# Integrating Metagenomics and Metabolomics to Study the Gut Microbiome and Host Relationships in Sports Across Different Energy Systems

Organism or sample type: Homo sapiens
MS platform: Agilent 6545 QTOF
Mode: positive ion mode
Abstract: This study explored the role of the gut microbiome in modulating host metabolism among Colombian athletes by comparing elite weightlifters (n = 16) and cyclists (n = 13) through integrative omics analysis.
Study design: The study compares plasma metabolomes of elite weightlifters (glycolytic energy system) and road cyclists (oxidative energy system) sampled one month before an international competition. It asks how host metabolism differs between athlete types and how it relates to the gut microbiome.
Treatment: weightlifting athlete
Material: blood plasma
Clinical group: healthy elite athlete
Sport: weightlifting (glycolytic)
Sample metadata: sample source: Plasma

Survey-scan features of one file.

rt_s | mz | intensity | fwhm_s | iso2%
912 | 948.472 | 1.4e3 | 11 | -
913 | 508.458 | 3.7e3 | 11 | -
913 | 864.493 | 1.7e3 | 17 | -
913 | 700.523 | 1.6e3 | 14 | -
913 | 716.557 | 4.2e3 | 10 | -
913 | 719.536 | 1.7e3 | 11 | -
914 | 816.642 | 2.3e3 | 40 | -
914 | 129.018 | 2.0e3 | 10 | -
914 | 458.348 | 1.7e3 | 13 | -
914 | 946.468 | 1.6e3 | 12 | -
914 | 121.040 | 1.5e3 | 6 | -
914 | 520.338 | 1.4e3 | 8 | -
915 | 557.455 | 2.1e3 | 14 | -
915 | 283.263 | 2.0e3 | 16 | -
915 | 403.358 | 1.9e3 | 9 | -
915 | 627.536 | 1.4e3 | 13 | -
915 | 575.502 | 1.4e3 | 7 | -
916 | 615.460 | 4.8e3 | 12 | -
916 | 755.593 | 2.6e3 | 8 | -
916 | 452.395 | 2.5e3 | 17 | -
916 | 102.955 | 2.2e3 | 10 | -
916 | 889.529 | 2.0e3 | 32 | -
916 | 830.686 | 1.8e3 | 7 | -
917 | 561.414 | 6.4e3 | 11 | -
917 | 635.484 | 3.5e3 | 7 | -
917 | 195.123 | 2.7e3 | 23 | -
917 | 464.432 | 2.6e3 | 11 | -
917 | 522.425 | 2.6e3 | 9 | -
917 | 447.405 | 2.5e3 | 17 | -
917 | 789.673 | 2.1e3 | 11 | -
917 | 405.373 | 2.0e3 | 10 | -
917 | 846.637 | 1.4e3 | 6 | -
918 | 299.259 | 5.3e3 | 3 | -
918 | 530.443 | 5.1e3 | 4 | -
918 | 600.483 | 4.8e3 | 8 | -
918 | 317.270 | 4.1e3 | 4 | -
918 | 823.525 | 2.9e3 | 19 | -
918 | 224.128 | 2.8e3 | 21 | -
918 | 150.027 | 2.0e3 | 16 | -
918 | 97.101 | 1.9e3 | 5 | -
918 | 82.938 | 1.6e3 | 8 | -
918 | 277.217 | 1.5e3 | 7 | -
918 | 741.562 | 1.4e3 | 5 | -
919 | 628.503 | 5.3e3 | 6 | -
919 | 455.374 | 5.0e3 | 6 | -
919 | 419.352 | 2.7e3 | 26 | -
920 | 521.421 | 5.7e3 | 12 | -
920 | 477.356 | 5.6e3 | 5 | -
920 | 706.539 | 4.6e3 | 101 | -
920 | 755.575 | 3.0e3 | 30 | -
920 | 886.509 | 2.4e3 | 116 | -
920 | 771.522 | 1.9e3 | 28 | -
921 | 803.529 | 2.4e3 | 8 | -
921 | 304.332 | 1.4e3 | 12 | -
921 | 332.349 | 1.3e3 | 6 | -
922 | 584.475 | 6.4e3 | 5 | -
922 | 826.486 | 4.1e3 | 37 | -
922 | 753.594 | 2.5e3 | 7 | -
922 | 403.376 | 2.4e3 | 11 | -
922 | 716.522 | 1.9e3 | 23 | -
922 | 863.508 | 1.6e3 | 22 | -
922 | 520.406 | 1.5e3 | 10 | -
922 | 631.482 | 1.4e3 | 12 | -
923 | 381.207 | 3.8e3 | 7 | -
923 | 705.527 | 3.4e3 | 38 | -
923 | 748.582 | 2.1e3 | 11 | -
923 | 524.370 | 1.7e3 | 11 | -
923 | 121.072 | 1.6e3 | 5 | -
923 | 847.606 | 1.3e3 | 11 | -
924 | 185.078 | 4.1e3 | 58 | -
924 | 831.629 | 2.0e3 | 16 | -
924 | 739.569 | 1.9e3 | 28 | -
924 | 753.559 | 1.7e3 | 6 | -
924 | 735.606 | 1.3e3 | 8 | -
925 | 540.447 | 7.3e3 | 5 | -
925 | 825.482 | 7.0e3 | 33 | -
925 | 815.696 | 2.9e3 | 91 | -
925 | 773.652 | 2.8e3 | 52 | -
925 | 770.514 | 2.8e3 | 82 | -
925 | 827.488 | 1.9e3 | 31 | -
925 | 948.487 | 1.7e3 | 7 | -
925 | 779.595 | 1.4e3 | 10 | -
926 | 805.499 | 3.2e3 | 20 | -
926 | 732.034 | 1.7e3 | 8 | -
926 | 855.583 | 1.7e3 | 23 | -
926 | 441.322 | 1.4e3 | 4 | -
927 | 803.492 | 3.5e3 | 27 | -
927 | 774.631 | 3.3e3 | 7 | -
927 | 80.940 | 3.2e3 | 109 | -
927 | 776.562 | 1.9e3 | 9 | -
927 | 458.349 | 1.8e3 | 9 | -
927 | 830.697 | 1.6e3 | 10 | -
927 | 775.651 | 1.5e3 | 10 | -
928 | 733.610 | 6.3e3 | 60 | -
928 | 766.533 | 5.5e3 | 15 | -
928 | 799.668 | 4.2e3 | 49 | -
928 | 743.606 | 2.8e3 | 7 | -
928 | 264.269 | 2.7e3 | 28 | -
928 | 177.112 | 2.2e3 | 24 | -
928 | 298.380 | 1.7e3 | 21 | -
928 | 556.445 | 1.4e3 | 8 | -
929 | 739.517 | 7.8e3 | 22 | -
929 | 535.399 | 5.8e3 | 6 | -
929 | 720.577 | 3.0e3 | 10 | -
929 | 576.471 | 2.5e3 | 7 | -
929 | 561.488 | 1.5e3 | 6 | -
929 | 852.562 | 1.4e3 | 7 | -
929 | 922.137 | 1.3e3 | 8 | -
930 | 125.000 | 6.7e3 | 44 | -
930 | 452.396 | 5.0e3 | 7 | -
930 | 798.599 | 4.7e3 | 23 | -
930 | 262.253 | 3.5e3 | 25 | -
930 | 435.369 | 3.2e3 | 7 | -
930 | 728.562 | 2.7e3 | 52 | -
930 | 801.487 | 2.0e3 | 20 | -
931 | 223.064 | 7.9e3 | 5 | -
931 | 717.590 | 7.1e3 | 57 | -
931 | 391.344 | 6.8e3 | 8 | -
931 | 554.177 | 6.6e3 | 9 | -
931 | 281.051 | 4.3e3 | 11 | -
931 | 823.513 | 4.0e3 | 34 | -
931 | 117.091 | 1.9e3 | 17 | -
931 | 104.107 | 1.8e3 | 12 | -
931 | 825.657 | 1.6e3 | 27 | -
931 | 840.639 | 1.5e3 | 12 | -
931 | 85.102 | 1.4e3 | 6 | -
931 | 817.638 | 1.2e3 | 9 | -
932 | 347.316 | 6.4e3 | 5 | -
932 | 539.431 | 6.3e3 | 6 | -
932 | 409.329 | 3.5e3 | 6 | -
932 | 105.070 | 2.6e3 | 8 | -
932 | 791.627 | 1.7e3 | 23 | -
932 | 719.607 | 1.6e3 | 6 | -
932 | 850.666 | 1.4e3 | 6 | -
932 | 887.516 | 1.4e3 | 10 | -
932 | 924.484 | 1.2e3 | 12 | -
933 | 820.615 | 6.5e3 | 30 | -
933 | 538.424 | 6.1e3 | 10 | -
933 | 802.538 | 3.8e3 | 45 | -
933 | 184.111 | 2.7e3 | 77 | -
933 | 793.551 | 2.5e3 | 8 | -
933 | 840.443 | 1.7e3 | 11 | -
933 | 766.652 | 1.4e3 | 10 | -
934 | 741.532 | 7.2e3 | 44 | -
934 | 468.421 | 5.4e3 | 9 | -
934 | 282.222 | 3.0e3 | 6 | -
934 | 755.601 | 2.1e3 | 15 | -
934 | 944.451 | 1.8e3 | 10 | -
934 | 771.681 | 1.5e3 | 10 | -
935 | 501.394 | 2.4e3 | 35 | -
935 | 774.652 | 2.1e3 | 13 | -
935 | 133.101 | 1.9e3 | 11 | -
935 | 816.701 | 1.7e3 | 12 | -
936 | 223.064 | 7.6e3 | 4 | -
936 | 355.070 | 7.3e3 | 4 | -
936 | 405.373 | 5.2e3 | 6 | -
936 | 562.419 | 3.5e3 | 13 | -
936 | 719.578 | 3.1e3 | 74 | -
936 | 776.608 | 1.6e3 | 11 | -
936 | 587.453 | 1.3e3 | 12 | -
937 | 59.049 | 3.8e3 | 38 | -
937 | 753.585 | 3.5e3 | 34 | -
937 | 463.378 | 2.2e3 | 4 | -
937 | 523.427 | 1.9e3 | 16 | -
937 | 499.401 | 1.8e3 | 11 | -
937 | 352.340 | 1.7e3 | 19 | -
937 | 468.388 | 1.6e3 | 15 | -
937 | 840.631 | 1.6e3 | 8 | -
938 | 824.612 | 2.4e3 | 54 | -
938 | 841.455 | 1.8e3 | 20 | -
938 | 824.664 | 1.7e3 | 7 | -
938 | 733.672 | 1.7e3 | 6 | -
938 | 628.377 | 1.6e3 | 8 | -
939 | 888.486 | 1.8e3 | 17 | -
939 | 283.263 | 1.8e3 | 12 | -
939 | 804.665 | 1.7e3 | 9 | -
939 | 419.349 | 1.5e3 | 13 | -
939 | 631.483 | 1.4e3 | 11 | -
940 | 928.479 | 4.5e3 | 45 | -
940 | 469.426 | 2.4e3 | 11 | -
940 | 475.379 | 1.9e3 | 17 | -
940 | 778.569 | 1.8e3 | 9 | -
940 | 855.584 | 1.6e3 | 23 | -
941 | 741.559 | 2.9e3 | 5 | -
941 | 730.574 | 2.4e3 | 11 | -
941 | 731.026 | 2.1e3 | 9 | -
941 | 503.377 | 1.6e3 | 14 | -
942 | 799.634 | 2.6e3 | 11 | -
942 | 805.501 | 2.4e3 | 12 | -
942 | 698.524 | 1.9e3 | 11 | -
942 | 850.671 | 1.5e3 | 12 | -
942 | 150.027 | 1.4e3 | 9 | -
943 | 431.387 | 3.4e3 | 37 | -
943 | 929.482 | 3.1e3 | 55 | -
943 | 62.929 | 2.6e3 | 57 | -
943 | 863.498 | 1.7e3 | 11 | -
943 | 800.576 | 1.6e3 | 15 | -
943 | 561.488 | 1.5e3 | 5 | -
943 | 887.525 | 1.5e3 | 9 | -
943 | 592.467 | 1.4e3 | 5 | -
943 | 851.566 | 1.2e3 | 12 | -
944 | 680.483 | 1.6e3 | 7 | -
944 | 944.453 | 1.5e3 | 6 | -
945 | 821.657 | 1.6e3 | 7 | -
945 | 256.301 | 1.5e3 | 7 | -
945 | 791.536 | 1.3e3 | 11 | -
946 | 564.438 | 4.7e3 | 8 | -
946 | 718.580 | 4.6e3 | 110 | -
946 | 720.555 | 4.4e3 | 124 | -
946 | 541.447 | 3.2e3 | 5 | -
946 | 748.607 | 2.1e3 | 16 | -
946 | 824.609 | 2.1e3 | 4 | -
946 | 745.672 | 1.8e3 | 14 | -
946 | 948.494 | 1.4e3 | 9 | -
947 | 722.557 | 1.7e3 | 9 | -
947 | 858.523 | 1.7e3 | 8 | -
947 | 865.520 | 1.5e3 | 10 | -
948 | 430.383 | 6.5e3 | 36 | -
948 | 619.492 | 3.2e3 | 19 | -
948 | 835.663 | 3.1e3 | 11 | -
948 | 741.565 | 2.6e3 | 8 | -
948 | 103.956 | 1.2e3 | 7 | -
949 | 451.378 | 7.1e3 | 4 | -
949 | 539.432 | 6.5e3 | 9 | -
949 | 291.232 | 4.5e3 | 4 | -
949 | 107.086 | 3.0e3 | 47 | -
949 | 540.446 | 2.4e3 | 10 | -
949 | 793.637 | 2.0e3 | 11 | -
949 | 831.615 | 1.6e3 | 5 | -
949 | 734.649 | 1.5e3 | 17 | -
950 | 379.285 | 6.2e3 | 6 | -
950 | 405.373 | 5.3e3 | 6 | -
950 | 767.536 | 3.6e3 | 22 | -
950 | 743.539 | 2.8e3 | 14 | -
950 | 791.628 | 1.9e3 | 27 | -
950 | 899.496 | 1.6e3 | 15 | -
951 | 862.500 | 2.9e3 | 36 | -
951 | 774.652 | 2.2e3 | 7 | -
951 | 850.607 | 1.6e3 | 14 | -
951 | 304.334 | 1.6e3 | 19 | -
951 | 949.471 | 1.5e3 | 8 | -
952 | 391.357 | 4.8e3 | 9 | -
952 | 303.305 | 3.5e3 | 8 | -
952 | 198.185 | 3.0e3 | 14 | -
952 | 69.070 | 2.8e3 | 13 | -
952 | 114.091 | 2.7e3 | 9 | -
952 | 170.154 | 2.5e3 | 7 | -
952 | 117.091 | 2.1e3 | 5 | -
952 | 746.666 | 1.8e3 | 8 | -
952 | 485.400 | 1.8e3 | 6 | -
952 | 888.526 | 1.7e3 | 16 | -
952 | 609.472 | 1.7e3 | 19 | -
953 | 226.217 | 2.7e3 | 7 | -
953 | 139.112 | 2.4e3 | 34 | -
953 | 577.388 | 2.3e3 | 6 | -
953 | 840.587 | 2.2e3 | 48 | -
953 | 419.350 | 1.6e3 | 8 | -
953 | 212.238 | 1.5e3 | 8 | -
953 | 774.510 | 1.5e3 | 9 | -
953 | 865.533 | 1.5e3 | 7 | -
954 | 818.567 | 4.1e3 | 13 | -
954 | 420.320 | 3.2e3 | 59 | -
954 | 800.540 | 3.0e3 | 33 | -
954 | 111.117 | 2.8e3 | 14 | -
954 | 540.436 | 2.6e3 | 8 | -
954 | 734.620 | 2.6e3 | 8 | -
954 | 705.526 | 2.4e3 | 18 | -
954 | 850.668 | 2.3e3 | 38 | -
954 | 633.470 | 2.0e3 | 19 | -
954 | 628.374 | 2.0e3 | 12 | -
954 | 844.617 | 1.9e3 | 24 | -
954 | 728.568 | 1.9e3 | 14 | -
954 | 779.607 | 1.8e3 | 9 | -
954 | 611.489 | 1.7e3 | 10 | -
954 | 149.133 | 1.7e3 | 6 | -
954 | 875.657 | 1.4e3 | 8 | -
955 | 354.194 | 7.6e3 | 4 | -
955 | 313.168 | 6.6e3 | 4 | -
955 | 395.221 | 5.5e3 | 4 | -
955 | 814.571 | 3.8e3 | 11 | -
955 | 816.633 | 3.6e3 | 13 | -
955 | 97.101 | 3.3e3 | 14 | -
955 | 800.670 | 2.8e3 | 73 | -
955 | 764.597 | 2.6e3 | 43 | -
955 | 842.602 | 2.6e3 | 6 | -
955 | 829.678 | 2.3e3 | 25 | -
955 | 920.468 | 2.0e3 | 68 | -
955 | 844.579 | 2.0e3 | 13 | -
955 | 837.677 | 1.7e3 | 14 | -
955 | 584.484 | 1.6e3 | 9 | -
955 | 849.655 | 1.5e3 | 12 | -
955 | 155.071 | 1.4e3 | 8 | -
956 | 360.324 | 4.6e3 | 10 | -
956 | 282.279 | 3.8e3 | 12 | -
956 | 128.107 | 3.6e3 | 11 | -
956 | 156.138 | 3.4e3 | 11 | -
956 | 550.630 | 3.2e3 | 56 | -
956 | 268.264 | 3.1e3 | 8 | -
956 | 142.123 | 3.1e3 | 11 | -
956 | 212.201 | 3.0e3 | 8 | -
956 | 850.560 | 2.4e3 | 10 | -
956 | 150.027 | 2.1e3 | 5 | -
956 | 790.671 | 2.0e3 | 7 | -
956 | 81.070 | 1.9e3 | 7 | -
956 | 816.699 | 1.8e3 | 10 | -
956 | 55.055 | 1.8e3 | 7 | -
956 | 575.502 | 1.4e3 | 13 | -
957 | 422.304 | 7.4e3 | 10 | -
957 | 753.576 | 3.6e3 | 10 | -
957 | 240.233 | 3.3e3 | 11 | -
957 | 803.604 | 2.5e3 | 27 | -
957 | 203.143 | 2.3e3 | 6 | -
957 | 899.497 | 2.0e3 | 16 | -
957 | 520.408 | 1.9e3 | 12 | -
958 | 814.687 | 5.7e3 | 211 | -
958 | 184.170 | 3.0e3 | 8 | -
958 | 403.359 | 2.4e3 | 4 | -
959 | 540.500 | 8.0e3 | 5 | -
959 | 735.572 | 5.9e3 | 132 | -
959 | 822.483 | 2.0e3 | 7 | -
959 | 628.513 | 1.9e3 | 14 | -
959 | 838.677 | 1.7e3 | 7 | -
960 | 299.259 | 7.0e3 | 4 | -
960 | 253.254 | 6.3e3 | 7 | -
960 | 579.403 | 5.7e3 | 4 | -
960 | 263.237 | 4.9e3 | 7 | -
960 | 541.446 | 2.6e3 | 9 | -
960 | 277.217 | 2.3e3 | 16 | -
960 | 147.118 | 1.9e3 | 4 | -
960 | 721.589 | 1.9e3 | 34 | -
960 | 793.650 | 1.8e3 | 11 | -
960 | 105.070 | 1.7e3 | 19 | -
961 | 184.087 | 3.8e3 | 7 | -
961 | 799.633 | 2.6e3 | 12 | -
961 | 594.482 | 2.5e3 | 8 | -
961 | 716.520 | 2.1e3 | 32 | -
961 | 135.044 | 2.0e3 | 9 | -
961 | 865.526 | 1.8e3 | 35 | -
961 | 898.458 | 1.5e3 | 14 | -
961 | 854.701 | 1.2e3 | 7 | -
962 | 612.557 | 5.4e3 | 5 | -
962 | 828.605 | 5.2e3 | 5 | -
962 | 860.504 | 4.5e3 | 117 | -
962 | 816.655 | 2.4e3 | 17 | -
962 | 790.661 | 2.0e3 | 10 | -
962 | 910.519 | 1.9e3 | 5 | -
962 | 1036.781 | 1.6e3 | 14 | -
963 | 700.520 | 4.0e3 | 5 | -
963 | 748.606 | 2.4e3 | 23 | -
963 | 116.972 | 2.3e3 | 25 | -
963 | 863.505 | 1.6e3 | 6 | -
963 | 567.463 | 1.6e3 | 10 | -
964 | 614.599 | 4.6e3 | 7 | -
964 | 821.530 | 2.3e3 | 44 | -
965 | 491.371 | 6.1e3 | 10 | -
965 | 433.368 | 6.1e3 | 7 | -
965 | 415.359 | 2.6e3 | 5 | -
965 | 451.378 | 2.6e3 | 5 | -
966 | 775.603 | 4.1e3 | 200 | -
966 | 720.589 | 3.4e3 | 196 | -
966 | 533.457 | 2.6e3 | 20 | -
966 | 778.578 | 2.5e3 | 71 | -
966 | 283.263 | 2.2e3 | 23 | -
966 | 517.386 | 2.0e3 | 9 | -
967 | 523.436 | 7.5e3 | 4 | -
967 | 798.599 | 7.5e3 | 149 | -
967 | 802.541 | 5.4e3 | 5 | -
967 | 858.600 | 5.1e3 | 34 | -
967 | 752.559 | 5.0e3 | 75 | -
967 | 814.570 | 4.9e3 | 6 | -
967 | 467.374 | 4.6e3 | 5 | -
967 | 656.496 | 4.5e3 | 5 | -
967 | 835.662 | 4.3e3 | 22 | -
967 | 816.635 | 3.3e3 | 16 | -
967 | 855.579 | 3.1e3 | 43 | -
967 | 824.612 | 2.9e3 | 22 | -
967 | 751.549 | 2.9e3 | 29 | -
967 | 619.490 | 2.7e3 | 5 | -
967 | 860.614 | 2.5e3 | 61 | -
967 | 743.543 | 2.2e3 | 6 | -
967 | 293.175 | 2.2e3 | 12 | -
967 | 767.628 | 2.2e3 | 9 | -
967 | 755.581 | 2.2e3 | 28 | -
967 | 830.692 | 2.1e3 | 16 | -
967 | 551.468 | 1.8e3 | 7 | -
967 | 878.483 | 1.8e3 | 16 | -
967 | 789.703 | 1.6e3 | 8 | -
968 | 838.631 | 7.5e3 | 174 | -
968 | 848.552 | 7.0e3 | 62 | -
968 | 615.460 | 5.9e3 | 4 | -
968 | 447.347 | 4.5e3 | 8 | -
968 | 822.598 | 4.3e3 | 46 | -
968 | 844.624 | 3.4e3 | 11 | -
968 | 805.614 | 3.0e3 | 17 | -
968 | 779.542 | 2.9e3 | 10 | -
968 | 419.350 | 2.9e3 | 5 | -
968 | 740.558 | 2.7e3 | 57 | -
968 | 613.445 | 2.4e3 | 24 | -
968 | 732.666 | 2.4e3 | 14 | -
968 | 768.695 | 2.0e3 | 16 | -
